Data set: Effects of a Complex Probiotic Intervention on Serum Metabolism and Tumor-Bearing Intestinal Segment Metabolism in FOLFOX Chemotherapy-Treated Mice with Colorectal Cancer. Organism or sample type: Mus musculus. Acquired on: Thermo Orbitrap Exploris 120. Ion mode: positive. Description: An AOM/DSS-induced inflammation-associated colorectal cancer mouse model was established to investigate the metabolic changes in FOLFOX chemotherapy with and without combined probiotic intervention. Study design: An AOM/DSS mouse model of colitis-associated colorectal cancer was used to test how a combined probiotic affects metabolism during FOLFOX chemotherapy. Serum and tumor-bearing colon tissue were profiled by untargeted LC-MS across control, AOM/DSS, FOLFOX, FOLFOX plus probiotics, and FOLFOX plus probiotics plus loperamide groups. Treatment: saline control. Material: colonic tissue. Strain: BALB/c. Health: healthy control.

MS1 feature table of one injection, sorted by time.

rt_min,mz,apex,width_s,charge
3.85,579.287,3.2e5,3,-
3.85,303.130,3.0e5,3,-
3.85,430.205,2.8e5,3,-
3.85,291.077,2.5e5,3,-
3.85,402.246,2.2e5,6,-
3.85,218.125,2.1e5,3,-
3.86,276.167,3.4e6,5,1
3.86,361.183,2.7e6,3,1
3.86,286.043,1.6e6,3,-
3.86,320.056,1.4e6,3,-
3.86,220.118,1.1e6,3,-
3.86,330.073,8.9e5,7,-
3.86,295.165,6.6e5,3,-
3.86,206.055,5.9e5,3,-
3.86,270.145,4.0e5,9,-
3.86,441.063,3.7e5,3,-
3.86,324.046,3.3e5,5,-
3.86,389.215,3.1e5,4,-
3.86,441.155,2.7e5,3,-
3.86,144.927,2.2e5,7,-
3.86,284.052,1.9e5,5,-
3.86,245.150,1.9e5,3,-
3.87,402.209,1.3e6,3,-
3.87,219.097,1.3e6,3,-
3.87,276.156,7.2e5,3,-
3.87,361.220,7.1e5,5,-
3.87,401.215,6.2e5,4,-
3.87,370.052,3.6e5,5,-
3.87,417.246,3.0e5,5,-
3.87,352.055,2.8e5,5,-
3.87,235.128,2.2e5,5,-
3.88,348.070,2.8e6,5,1
3.88,89.107,1.2e6,13,-
3.88,278.077,8.6e5,4,-
3.88,266.123,5.7e5,7,-
3.88,129.102,4.9e5,12,-
3.88,316.187,3.8e5,3,-
3.88,294.051,3.6e5,4,-
3.88,148.097,2.9e5,17,-
3.88,392.035,2.8e5,3,-
3.88,312.695,2.2e5,7,-
3.88,192.098,1.9e5,7,-
3.89,213.027,1.8e6,3,-
3.89,222.014,1.7e6,3,-
3.89,243.996,1.6e6,3,-
3.89,272.172,9.8e5,4,-
3.89,272.161,5.5e5,4,-
3.89,296.087,4.0e5,5,-
3.89,201.199,2.8e5,3,-
3.89,321.673,2.7e5,6,-
3.91,332.052,9.6e5,2,-
3.91,293.044,8.6e5,3,-
3.91,269.150,6.8e5,3,-
3.91,181.028,4.0e5,49,-
3.91,324.180,3.3e5,4,-
3.91,375.187,2.4e5,3,-
3.91,313.176,1.9e5,4,-
3.92,276.119,2.7e6,3,-
3.92,83.060,2.6e6,51,-
3.92,242.042,2.0e6,4,1
3.92,132.102,1.5e6,44,1
3.92,563.063,1.4e6,3,1
3.92,235.092,1.4e6,4,-
3.92,319.991,1.2e6,5,-
3.92,325.999,6.5e5,5,-
3.92,316.151,5.7e5,3,-
3.92,585.045,5.2e5,3,-
3.92,822.109,3.6e5,3,-
3.92,341.973,3.5e5,5,-
3.92,126.102,2.5e5,14,-
3.92,341.182,2.4e5,18,-
3.92,102.128,2.4e5,49,-
3.92,259.093,2.3e5,3,-
3.92,601.019,2.2e5,3,-
3.92,364.026,1.8e5,5,-
3.93,519.099,3.5e6,3,1
3.93,541.081,2.7e6,3,1
3.93,241.129,2.4e6,4,1
3.93,205.118,2.3e6,3,1
3.93,298.009,2.3e6,5,1
3.93,106.050,2.0e6,5,-
3.93,243.109,1.7e6,3,-
3.93,173.021,1.1e6,5,-
3.93,217.082,9.9e5,3,-
3.93,133.061,7.8e5,26,-
3.93,188.092,6.3e5,3,-
3.93,389.178,5.9e5,3,-
3.93,800.127,5.0e5,3,-
3.93,334.172,5.0e5,4,-
3.93,218.077,4.4e5,3,-
3.93,579.037,4.1e5,3,-
3.93,290.208,3.6e5,4,-
3.93,98.984,2.8e5,5,-
3.93,598.306,2.8e5,8,2
3.93,557.054,2.6e5,3,-
3.93,377.215,2.2e5,5,-
3.93,381.213,2.1e5,7,-
3.93,284.086,1.9e5,5,-
3.93,474.267,1.9e5,3,-
3.93,165.066,1.8e5,49,-
3.94,423.043,3.5e6,3,-
3.94,355.092,3.0e6,3,1
3.94,336.087,2.1e6,5,-
3.94,323.102,1.3e6,4,-
3.94,249.119,1.2e6,5,-
3.94,258.095,1.1e6,3,-
3.94,262.103,8.2e5,5,-
3.94,439.017,6.0e5,3,-
3.94,231.108,4.9e5,4,-
3.94,343.234,4.5e5,5,-
3.94,272.124,4.2e5,4,-
3.94,309.129,4.0e5,3,-
3.94,342.166,4.0e5,3,-
3.94,487.073,3.4e5,3,-
3.94,210.016,3.3e5,4,-
3.94,338.145,3.2e5,17,-
3.94,258.086,2.8e5,8,-
3.94,221.077,2.2e5,3,-
3.94,509.055,2.1e5,3,-
3.94,222.097,2.0e5,3,-
3.94,582.148,1.8e5,3,-
3.95,177.033,3.2e6,4,1
3.95,205.082,1.6e6,4,-
3.95,228.027,1.5e6,4,-
3.95,447.220,1.5e6,3,1
3.95,445.025,8.1e5,3,-
3.95,430.704,7.9e5,3,2
3.95,280.139,7.3e5,9,1
3.95,250.009,7.2e5,5,-
3.95,302.135,7.1e5,3,-
3.95,349.100,6.5e5,3,-
3.95,128.071,6.3e5,49,-
3.95,300.156,6.0e5,5,-
3.95,377.074,5.2e5,3,-
3.95,286.140,4.9e5,4,-
3.95,288.065,4.4e5,5,-
3.95,391.194,4.2e5,3,-
3.95,210.134,3.2e5,10,-
3.95,331.111,2.7e5,4,-
3.95,290.001,2.6e5,4,-
3.95,351.096,2.2e5,3,-
3.95,271.990,2.0e5,4,-
3.96,231.098,2.2e6,5,-
3.96,345.084,2.0e6,4,1
3.96,285.119,1.6e6,6,1
3.96,303.177,1.3e6,3,-
3.96,262.176,7.0e5,4,-
3.96,361.058,6.5e5,3,-
3.96,343.209,5.3e5,5,-
3.96,104.071,5.1e5,49,-
3.96,209.128,4.3e5,4,-
3.96,367.066,3.8e5,3,-
3.96,203.150,3.6e5,15,-
3.96,129.066,3.4e5,26,-
3.96,191.103,2.9e5,3,-
3.96,285.145,2.6e5,3,-
3.96,411.224,2.3e5,5,-
3.96,266.160,2.3e5,4,-
3.96,329.171,2.0e5,3,-
3.97,246.145,1.8e6,3,-
3.97,274.103,1.5e6,4,1
3.97,157.083,7.6e5,13,-
3.97,227.114,5.7e5,3,-
3.97,110.071,5.1e5,8,-
3.97,309.014,4.3e5,5,-
3.97,369.035,4.1e5,3,-
3.97,271.103,3.3e5,3,-
3.97,303.130,3.2e5,3,-
3.97,537.144,2.8e5,3,-
3.97,245.124,2.6e5,3,-
3.97,302.171,2.2e5,3,-
3.97,351.024,2.1e5,3,-
3.97,591.277,2.0e5,3,-
3.97,418.241,1.9e5,5,-
3.98,374.204,3.2e6,3,1
3.98,317.193,2.1e6,3,1
3.98,347.204,9.5e5,3,-
3.98,403.230,3.5e5,3,-
3.98,275.135,3.1e5,2,-
3.98,244.094,2.4e5,5,-
3.98,163.050,2.0e5,45,-
4.00,229.118,2.0e6,4,1
4.00,521.101,7.1e5,5,1
4.00,401.985,6.8e5,4,-
4.00,367.198,6.2e5,7,1
4.00,315.156,1.9e5,5,-
4.01,565.139,2.2e6,3,1
4.01,293.098,2.0e6,3,-
4.01,262.888,1.3e6,3,-
4.01,322.071,8.7e5,9,-
4.01,278.862,8.3e5,3,-
4.01,318.059,5.1e5,3,-
4.01,218.975,2.4e5,4,-
4.01,202.997,2.4e5,4,-
4.01,417.959,2.2e5,4,-
4.01,318.077,1.9e5,3,-
4.01,249.108,1.9e5,15,-
4.01,240.906,1.9e5,3,-
4.02,142.939,1.4e6,4,-
4.02,158.912,5.7e5,4,-
